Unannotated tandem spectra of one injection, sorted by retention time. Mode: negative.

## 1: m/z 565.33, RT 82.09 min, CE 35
      m/z    Height
   505.25      1000

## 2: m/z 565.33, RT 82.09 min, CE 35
      m/z    Height
   505.32      1000
   506.40       278

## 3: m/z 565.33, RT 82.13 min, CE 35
      m/z    Height
   505.29      1000

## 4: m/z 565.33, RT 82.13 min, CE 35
      m/z    Height
   505.36      1000
   506.41       415

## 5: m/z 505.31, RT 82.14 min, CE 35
      m/z    Height
   279.21      1000

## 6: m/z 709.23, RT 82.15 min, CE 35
      m/z    Height
   279.32       641
   280.28        22
   447.25        86
   471.27      1000
   483.22        27
   515.09       770
   619.48        21
   690.65        65
   691.42       198

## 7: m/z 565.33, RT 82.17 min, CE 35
      m/z    Height
   505.31      1000
   506.34       296

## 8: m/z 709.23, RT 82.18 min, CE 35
      m/z    Height
   279.20       537
   447.08       113
   456.28        34
   471.29      1000
   477.09        21
   514.60       164
   515.25       486
   681.17        26
   691.33       100

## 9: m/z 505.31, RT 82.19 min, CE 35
      m/z    Height
   225.16        26
   279.24      1000

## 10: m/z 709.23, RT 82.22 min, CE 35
      m/z    Height
   279.26       317
   447.42        28
   456.46        25
   471.27      1000
   514.61       126
   515.26       492
   690.40        29
   691.43        64

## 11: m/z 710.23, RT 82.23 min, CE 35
      m/z    Height
   279.26      1000
   280.23       132
   447.27       155
   471.27       927
   472.35       546
   515.07       883
   516.21       365
   547.66        43
   665.61        27
   691.45       166

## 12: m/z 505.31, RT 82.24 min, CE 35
      m/z    Height
   279.28      1000

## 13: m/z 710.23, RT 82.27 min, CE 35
      m/z    Height
   279.30       778
   280.28       102
   447.27       117
   457.32        23
   471.24      1000
   472.28       330
   514.21        53
   515.02       935
   516.11       247
   691.55       109

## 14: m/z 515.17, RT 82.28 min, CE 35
      m/z    Height
   193.01       552
   309.24        93
   455.44       101
   456.24        58
   469.35        96
   471.31      1000
   483.37       234
   496.53        78
   497.36       246
   500.25       147

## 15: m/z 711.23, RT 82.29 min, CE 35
      m/z    Height
   279.21       861
   280.22       867
   281.45       181
   471.17       271
   472.24       714
   473.40      1000
   515.00       203
   516.22       936
   517.12       653
   692.39       294

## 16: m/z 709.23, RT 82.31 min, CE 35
      m/z    Height
   279.28       851
   280.30        73
   447.26       108
   471.15      1000
   472.26       374
   515.05       901
   516.08       206
   691.41        86

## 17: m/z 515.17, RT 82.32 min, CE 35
      m/z    Height
   193.01       546
   278.31        99
   335.42        85
   453.17        71
   455.45        57
   456.30       102
   471.19      1000
   483.16       151
   496.43        59
   497.40       105

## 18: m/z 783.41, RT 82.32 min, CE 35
      m/z    Height
   237.25       436
   249.26       337
   253.04       105
   499.13        83
   507.27        42
   517.18       118
   737.51        53
   739.32        54
   749.38      1000
   765.18        67

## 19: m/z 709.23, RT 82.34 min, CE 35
      m/z    Height
   279.23      1000
   280.35       785
   471.37       411
   472.25       566
   473.23       486
   516.18       369
   517.18       433
   665.14        99
   692.39        99
   693.57       101

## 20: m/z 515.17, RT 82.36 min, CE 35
      m/z    Height
   193.08       582
   278.30       170
   307.22        98
   321.06       118
   456.20       127
   469.22       119
   471.29      1000
   483.20       271
   496.40        90
   497.24       168

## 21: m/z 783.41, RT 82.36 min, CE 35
      m/z    Height
   237.13       391
   249.21       298
   253.21        81
   473.22        41
   499.18        64
   517.37       103
   695.26        74
   737.56        46
   749.50      1000
   765.52        59

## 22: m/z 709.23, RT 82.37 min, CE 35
      m/z    Height
   279.24       876
   280.38      1000
   281.23       143
   471.36       411
   472.20       560
   473.27       929
   515.14       348
   516.16       364
   517.16       702
   693.31       117

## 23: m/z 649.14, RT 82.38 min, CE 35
      m/z    Height
   354.89        36
   431.35        30
   503.17        32
   587.55        33
   589.32        32
   591.57        55
   603.20        64
   605.27      1000
   628.91        38
   631.70        28

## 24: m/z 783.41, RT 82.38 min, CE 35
      m/z    Height
   237.26       164
   238.20       199
   249.15       183
   250.26       130
   454.19       442
   474.37        86
   500.39        74
   518.33       108
   748.43       137
   750.39      1000

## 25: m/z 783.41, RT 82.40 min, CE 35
      m/z    Height
   237.24       475
   249.21       402
   253.19        74
   507.38        93
   517.22       134
   695.37       143
   737.30        86
   739.13        81
   749.39      1000
   765.32        61

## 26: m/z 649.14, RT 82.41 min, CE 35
      m/z    Height
   311.19        31
   431.31        29
   580.02        31
   587.45        44
   588.99        31
   589.60        59
   602.06        42
   605.11      1000
   630.42        35
   631.48        71

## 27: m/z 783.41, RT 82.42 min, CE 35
      m/z    Height
   237.08       295
   238.24       229
   250.23       102
   271.37        95
   454.23       380
   696.34       174
   740.23        96
   747.45       110
   749.70       201
   750.52      1000

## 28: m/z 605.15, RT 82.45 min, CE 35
      m/z    Height
   269.15      1000
   311.22        43
   443.24        56
   455.16        23
   473.27       296
   545.17       376
   563.18       805

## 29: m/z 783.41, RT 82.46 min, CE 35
      m/z    Height
   237.32       207
   238.22       228
   249.24       344
   250.27       124
   454.25       628
   518.26       162
   696.16       210
   740.51       113
   749.73       236
   750.46      1000

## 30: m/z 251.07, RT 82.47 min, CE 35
      m/z    Height
   180.17        28
   195.19        39
   206.13        49
   207.21       232
   209.25        63
   222.07        53
   223.06       110
   233.21       162
   235.11        34
   251.10      1000

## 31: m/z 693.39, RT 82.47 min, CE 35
      m/z    Height
   225.21       296
   249.19       180
   253.15        75
   442.64        79
   443.34       362
   461.18      1000
   646.94        95
   649.47        87
   675.08       143
   675.69       169

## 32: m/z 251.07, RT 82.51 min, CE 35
      m/z    Height
    97.11        40
   179.14        49
   191.13        66
   206.60        97
   207.25       181
   208.13        58
   209.03        44
   223.06       141
   233.24        51
   251.19      1000

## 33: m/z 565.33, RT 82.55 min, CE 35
      m/z    Height
   505.38      1000
   547.33        33

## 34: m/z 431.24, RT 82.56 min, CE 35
      m/z    Height
   145.07      1000
   163.08        65
   269.00       112
   281.04        23
   285.29        99
   384.99        24
   387.32        40
   412.30        22
   413.38        42

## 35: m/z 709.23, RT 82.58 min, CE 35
      m/z    Height
   279.33       748
   280.18        21
   447.36       135
   471.31      1000
   476.32        36
   477.32        31
   514.97       659
   664.87        37
   691.64        55

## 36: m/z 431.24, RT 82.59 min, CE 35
      m/z    Height
   145.01      1000
   163.02        34
   269.16        80
   285.27        53
   413.42        40

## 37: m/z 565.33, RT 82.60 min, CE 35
      m/z    Height
   505.31      1000

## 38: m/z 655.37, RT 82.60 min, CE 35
      m/z    Height
   187.09        44
   211.16        20
   249.23        88
   369.69        26
   405.27       272
   423.26      1000
   493.38        33
   609.20        42
   636.75        26
   637.39        29

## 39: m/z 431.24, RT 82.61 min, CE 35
      m/z    Height
   144.99      1000
   146.12       276
   162.98        47
   269.03        36
   270.11        33
   285.21        37
   286.34        34
   387.36        23
   413.25        24
   414.33        20

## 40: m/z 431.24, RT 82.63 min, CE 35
      m/z    Height
   144.94      1000
   162.99        30
   269.09        24
   285.37        87
   412.58        28
   413.42        41

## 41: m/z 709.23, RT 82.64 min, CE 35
      m/z    Height
   279.29      1000
   447.27       169
   459.10        65
   471.24       739
   476.77        44
   515.09       541
   619.15        36
   648.79        52
   665.13        34
   691.23       106

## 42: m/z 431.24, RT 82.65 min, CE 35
      m/z    Height
   144.99      1000
   146.05       208
   163.02        60
   285.38        58
   286.35        33
   413.48        26
   414.39        20

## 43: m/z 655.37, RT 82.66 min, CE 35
      m/z    Height
   187.10        42
   249.21        64
   253.03        28
   261.26        33
   405.28       261
   423.20      1000
   608.50        27
   609.44        45
   611.05        26
   637.40        66

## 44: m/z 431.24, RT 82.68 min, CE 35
      m/z    Height
   144.99      1000
   145.99       145
   163.00        31
   285.27        67

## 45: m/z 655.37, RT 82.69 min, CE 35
      m/z    Height
   187.17        81
   249.11        57
   261.28        21
   405.29       243
   423.33      1000
   608.57        22
   609.40        26
   611.36        21
   637.47        22

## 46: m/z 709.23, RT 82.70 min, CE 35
      m/z    Height
   279.24      1000
   447.26       120
   458.94        27
   471.31       509
   477.11       115
   514.51        64
   515.15       312
   663.64        33
   690.92        68
   691.54        68

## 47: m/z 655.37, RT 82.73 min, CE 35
      m/z    Height
   250.24        69
   261.34        59
   405.15       284
   406.24       233
   423.21       986
   424.36      1000
   610.25       143
   612.10       106
   637.15        44
   638.26       169

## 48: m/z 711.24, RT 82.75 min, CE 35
      m/z    Height
   279.23      1000
   280.25       826
   448.29       211
   479.47       162
   503.27       166
   521.10       286
   535.22       498
   564.63       273
   667.37       230
   693.58       214

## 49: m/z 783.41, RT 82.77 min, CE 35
      m/z    Height
   237.14       514
   249.21       385
   452.26        67
   499.43        83
   507.17        66
   517.34       114
   695.34        66
   709.47        70
   749.47      1000
   764.51       102

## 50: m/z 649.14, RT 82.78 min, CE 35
      m/z    Height
   255.13        41
   310.96        39
   558.97        34
   564.88        29
   603.46       125
   605.26      1000
   606.39        27
   611.40        29
   630.64        26
   631.26       124

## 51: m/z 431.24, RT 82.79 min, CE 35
      m/z    Height
   144.97      1000
   145.96       645
   147.03       222
   163.15        50
   285.25        38
   286.37       101
   287.32        26
   387.11        95
   389.26        62
   415.22        65

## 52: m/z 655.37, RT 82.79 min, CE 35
      m/z    Height
   187.14        52
   211.16        36
   249.22        49
   250.11        62
   405.17       257
   406.16       103
   423.20      1000
   424.23       718
   610.28       118
   638.44        55

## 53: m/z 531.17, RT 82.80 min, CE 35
      m/z    Height
   339.28        26
   341.26        47
   485.11       191
   487.19      1000
   501.19        24

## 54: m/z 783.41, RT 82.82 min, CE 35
      m/z    Height
   237.18       525
   249.20       333
   253.10        84
   354.94        47
   453.12        67
   517.32       158
   695.53       127
   737.17        64
   749.30      1000
   765.41       120

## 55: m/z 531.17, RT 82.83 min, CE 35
      m/z    Height
   339.27        28
   341.16        52
   485.11       202
   487.23      1000
   501.30        23

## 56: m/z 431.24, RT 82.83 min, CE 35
      m/z    Height
   144.97      1000
   146.00       569
   147.06       104
   285.13        39
   286.27        47
   287.33        30
   387.00        29
   389.02        32
   414.29        31
   415.43        24

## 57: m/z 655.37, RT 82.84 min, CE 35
      m/z    Height
   249.19       152
   405.33       288
   406.31       210
   423.26      1000
   424.35       871
   510.37        65
   593.26        49
   598.79        47
   610.37       323
   611.66        51

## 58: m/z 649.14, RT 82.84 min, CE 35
      m/z    Height
   299.19        47
   479.41        41
   541.36        41
   561.87        64
   602.97       268
   605.09      1000
   605.78        82
   611.33        54
   630.86        83
   631.47       117

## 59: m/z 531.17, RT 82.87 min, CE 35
      m/z    Height
   341.21        45
   485.21       183
   487.21      1000

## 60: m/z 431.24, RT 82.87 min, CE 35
      m/z    Height
   144.98      1000
   145.98       621
   147.10       119
   163.02        34
   163.99        25
   285.25        45
   286.25        78
   414.40        35

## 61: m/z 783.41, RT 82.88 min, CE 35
      m/z    Height
   237.19       559
   249.17       379
   253.16        78
   499.43        63
   517.28        85
   695.67        66
   737.23        69
   739.51        55
   749.30      1000
   765.16        84

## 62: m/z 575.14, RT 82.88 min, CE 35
      m/z    Height
   339.15        37
   457.02        53
   485.32        46
   500.34        95
   501.15       201
   503.12        47
   519.09       107
   531.06      1000
   547.37        37
   557.27        58

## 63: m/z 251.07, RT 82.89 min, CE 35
      m/z    Height
   137.08        16
   139.02        20
   167.03        42
   207.11       105
   208.85        45
   214.82        24
   223.21       111
   232.56        24
   233.21        67
   251.05      1000

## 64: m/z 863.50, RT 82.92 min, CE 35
      m/z    Height
   305.18       524
   323.24       431
   355.16       220
   520.42       168
   630.97       144
   687.45       133
   751.19       145
   790.41       288
   817.55       462
   845.32      1000

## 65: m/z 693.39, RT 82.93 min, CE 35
      m/z    Height
   207.21       110
   225.07       545
   249.37        41
   253.16        50
   299.21        61
   443.26       514
   461.29      1000
   605.25        38
   674.42        52
   675.41       241

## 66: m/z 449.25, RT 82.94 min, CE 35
      m/z    Height
   226.36        36
   237.50        36
   265.37        49
   281.31       651
   303.08        34
   405.38        65
   414.22        35
   421.20        38
   431.27      1000
   432.42        44

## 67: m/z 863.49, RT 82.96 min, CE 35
      m/z    Height
   282.96       128
   323.23       313
   717.69       120
   805.21       145
   817.25      1000
   826.92       160
   833.78       221
   835.40       126
   843.15       358
   845.33       362

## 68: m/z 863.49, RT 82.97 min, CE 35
      m/z    Height
   323.33       313
   537.40       339
   667.63       319
   681.00       242
   718.32       566
   776.32       255
   817.95       994
   828.47      1000
   846.08       871
   846.89       271

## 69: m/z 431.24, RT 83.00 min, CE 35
      m/z    Height
   145.00      1000
   163.00        47
   285.34        57
   413.36        30

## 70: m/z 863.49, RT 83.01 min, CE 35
      m/z    Height
   323.51       709
   607.23       507
   625.68       586
   663.46       996
   719.02       502
   788.12      1000
   817.14       715
   827.37       602
   828.28       598
   863.89       675

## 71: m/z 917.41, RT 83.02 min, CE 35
      m/z    Height
   335.45        23
   337.23       111
   338.71       105
   339.34       547
   485.19       969
   754.33        39
   770.26       108
   771.34      1000
   771.95        29
   832.58        24

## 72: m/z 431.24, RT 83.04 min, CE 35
      m/z    Height
   145.00      1000
   163.10        34
   285.21        68

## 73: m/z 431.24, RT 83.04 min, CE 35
      m/z    Height
   145.02      1000
   146.03        29
   163.04        40
   285.30        66

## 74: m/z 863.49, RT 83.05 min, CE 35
      m/z    Height
   585.99       216
   705.98       155
   718.43       406
   719.29       214
   748.34       125
   818.51       181
   820.00       161
   828.45       476
   831.22       123
   846.64      1000

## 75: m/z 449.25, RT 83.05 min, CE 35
      m/z    Height
   281.26       271
   403.36        22
   405.24        38
   431.35      1000

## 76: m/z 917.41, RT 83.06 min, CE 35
      m/z    Height
   337.06       101
   339.25       575
   485.09      1000
   625.43        53
   753.17        24
   770.78       422
   771.48       985

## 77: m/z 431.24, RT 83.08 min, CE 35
      m/z    Height
   144.95      1000
   163.07        40
   285.37        70
   413.29        26

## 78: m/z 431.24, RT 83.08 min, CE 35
      m/z    Height
   145.00      1000
   146.00       102
   163.07        36
   285.23        59

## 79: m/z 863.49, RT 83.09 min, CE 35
      m/z    Height
   339.27       384
   437.35       348
   523.11       523
   554.58      1000
   682.30       428
   818.01       530
   828.37       580
   829.01       442
   844.24       687
   847.75       469

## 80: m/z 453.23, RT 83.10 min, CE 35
      m/z    Height
   145.01       303
   163.03        60
   255.30      1000
   289.29       165
   307.35       293
   333.24        93
   391.37        49
   407.36        48
   409.37       647
   435.15        58

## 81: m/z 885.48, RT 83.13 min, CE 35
      m/z    Height
   453.24      1000

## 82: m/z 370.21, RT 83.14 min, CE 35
      m/z    Height
   202.16       153
   205.09        93
   227.13       102
   228.15       483
   229.18        81
   255.29        80
   342.21       180
   351.38       327
   352.40      1000
   355.32       129

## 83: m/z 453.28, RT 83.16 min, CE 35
      m/z    Height
   145.03        69
   255.22      1000
   289.28        55
   307.29        63
   409.40       158

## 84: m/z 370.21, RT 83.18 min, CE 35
      m/z    Height
   149.02       157
   202.14       111
   205.14       162
   220.09       106
   227.19       162
   228.23       532
   229.14       109
   342.33       198
   351.26       193
   352.36      1000

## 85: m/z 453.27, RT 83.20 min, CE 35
      m/z    Height
   145.03        28
   255.25      1000
   307.35        22
   409.31        63

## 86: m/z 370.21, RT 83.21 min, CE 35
      m/z    Height
   149.05       148
   202.14       172
   205.20       171
   227.11       101
   228.20       533
   285.23       116
   342.28       252
   351.27       333
   352.26      1000
   355.40       142

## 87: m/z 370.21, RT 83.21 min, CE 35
      m/z    Height
   149.05        68
   203.24        48
   228.14        77
   229.22        88
   311.34        45
   327.33        66
   343.31        77
   352.74       162
   353.41      1000
   356.32        48

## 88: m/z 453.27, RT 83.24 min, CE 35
      m/z    Height
   197.05        21
   255.26      1000
   409.27        23

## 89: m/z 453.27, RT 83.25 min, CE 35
      m/z    Height
   197.05        27
   255.26       698
   256.25      1000
   410.35        33

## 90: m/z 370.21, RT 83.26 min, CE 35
      m/z    Height
   141.05        46
   149.11        60
   202.84        71
   228.06        55
   229.12       103
   327.27        71
   343.29        59
   352.27        52
   353.37      1000
   356.29        44

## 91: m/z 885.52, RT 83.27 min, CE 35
      m/z    Height
   307.41        20
   453.26      1000
   475.85        25

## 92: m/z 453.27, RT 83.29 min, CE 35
      m/z    Height
   197.10        26
   255.28       511
   256.27      1000
   410.38        20

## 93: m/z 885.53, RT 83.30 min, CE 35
      m/z    Height
   305.37        36
   453.25      1000
   606.53        34
   625.27        32
   635.69        61
   797.05        45
   832.60        33
   842.08        40
   865.34        28
   867.03        89

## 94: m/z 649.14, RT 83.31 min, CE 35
      m/z    Height
   318.98        24
   479.49        34
   559.18        36
   575.27        33
   582.34        85
   603.08        83
   603.68        39
   605.16      1000
   605.94        30
   631.25        42

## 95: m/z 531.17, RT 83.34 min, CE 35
      m/z    Height
   339.24        34
   341.15        77
   385.17        21
   485.26       233
   487.18      1000
   500.92        42

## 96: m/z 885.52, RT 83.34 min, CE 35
      m/z    Height
   453.29      1000
   513.23       163
   607.46       165
   748.55       238
   765.61       237
   778.73       169
   838.95       665
   841.05       307
   861.76       314
   867.28       624

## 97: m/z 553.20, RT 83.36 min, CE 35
      m/z    Height
   269.03       100
   297.09        27
   493.37        29
   506.36        57
   507.29       412
   509.12      1000
   525.26        32
   535.37        25

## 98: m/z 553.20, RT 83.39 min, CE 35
      m/z    Height
   250.95        22
   269.00       144
   296.83        23
   506.34        68
   507.30       421
   509.17      1000
   525.07        61
   535.43        24

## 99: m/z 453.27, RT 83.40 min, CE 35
      m/z    Height
   197.03        30
   199.15        23
   255.23       690
   256.24      1000
   257.25       828
   409.41        21
   411.43        23
   419.26        21
   437.34        54

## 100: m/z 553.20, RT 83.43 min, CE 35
      m/z    Height
   268.99       111
   506.35        96
   507.26       412
   509.13      1000
   525.12        78
   535.33        25

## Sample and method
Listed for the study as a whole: Petroselinum crispum, blank sample
MS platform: LTQ-FT (Thermo Fisher Scientific)
Sample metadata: tissue: shoot; cultivar: Paramount; treatment: greenhouse grown, 15N labeled
Project: LC-MS analysis of parsley
